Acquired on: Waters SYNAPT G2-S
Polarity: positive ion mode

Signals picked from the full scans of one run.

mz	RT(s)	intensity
810.5244	577	1.5e4
812.6140	577	1.5e4
796.5050	577	1.4e4
775.4935	577	1.3e4
846.5392	577	1.3e4
768.4797	577	1.3e4
758.4881	577	1.2e4
788.5042	577	1.2e4
778.4939	577	1.2e4
763.4818	577	1.2e4
726.4672	577	1.2e4
795.5130	577	1.2e4
841.5218	577	1.0e4
770.5016	577	9.9e3
820.5837	577	9.8e3
771.4775	577	9.8e3
843.5321	577	9.7e3
839.5484	577	9.6e3
748.4893	577	9.5e3
650.4114	577	9.0e3
790.4947	577	9.0e3
722.4688	577	8.8e3
739.4759	577	8.7e3
718.4479	577	8.7e3
759.4779	577	8.3e3
682.4324	577	8.1e3
751.9806	577	8.0e3
806.5128	577	8.0e3
761.4749	577	7.9e3
745.9699	577	7.7e3
835.5308	577	7.7e3
817.5365	577	7.6e3
845.5443	577	7.6e3
779.5100	577	7.3e3
692.4528	577	7.2e3
720.4492	577	7.0e3
811.6669	577	6.8e3
801.5147	577	6.8e3
756.4713	577	6.8e3
814.5116	577	6.6e3
674.4232	577	6.6e3
811.5990	577	6.3e3
770.4850	577	6.1e3
785.0006	577	6.1e3
712.4517	577	6.1e3
728.4761	577	5.9e3
700.9468	577	5.8e3
844.5254	577	5.7e3
835.6667	577	5.7e3
774.5061	577	5.6e3
774.4836	577	5.6e3
763.1473	577	5.0e3
765.9987	577	4.3e3
804.5498	581	1.5e5
820.5239	581	4.6e4
693.4519	581	1.7e4
766.4944	581	1.7e4
797.4986	581	1.5e4
762.4822	581	1.3e4
787.4968	581	1.2e4
839.5377	581	1.1e4
793.5032	581	1.1e4
817.5251	581	1.1e4
755.4865	581	1.0e4
679.4304	581	1.0e4
750.4687	581	9.5e3
813.5202	581	9.4e3
749.4759	581	9.4e3
740.4773	581	9.4e3
747.4730	581	8.9e3
730.4584	581	8.9e3
836.5379	581	8.2e3
779.4849	581	8.1e3
751.4904	581	8.1e3
834.5208	581	7.4e3
783.5169	581	7.3e3
800.4983	581	6.8e3
702.4413	581	6.6e3
735.4580	581	6.4e3
739.4870	581	6.2e3
744.4647	581	6.1e3
752.4714	581	5.9e3
782.6836	581	5.5e3
812.5324	581	5.2e3
843.5525	581	5.2e3
847.0428	581	5.2e3
825.0284	581	4.6e3
703.4565	581	4.5e3
796.0119	581	4.2e3
841.0310	581	4.2e3
762.8917	581	4.1e3
744.4847	586	1.1e4
828.5401	586	1.1e4
757.4915	586	9.9e3
736.4799	586	9.7e3
784.5096	586	9.3e3
731.4657	586	9.3e3
754.4791	586	9.0e3
849.5472	586	8.3e3
834.5966	586	8.1e3
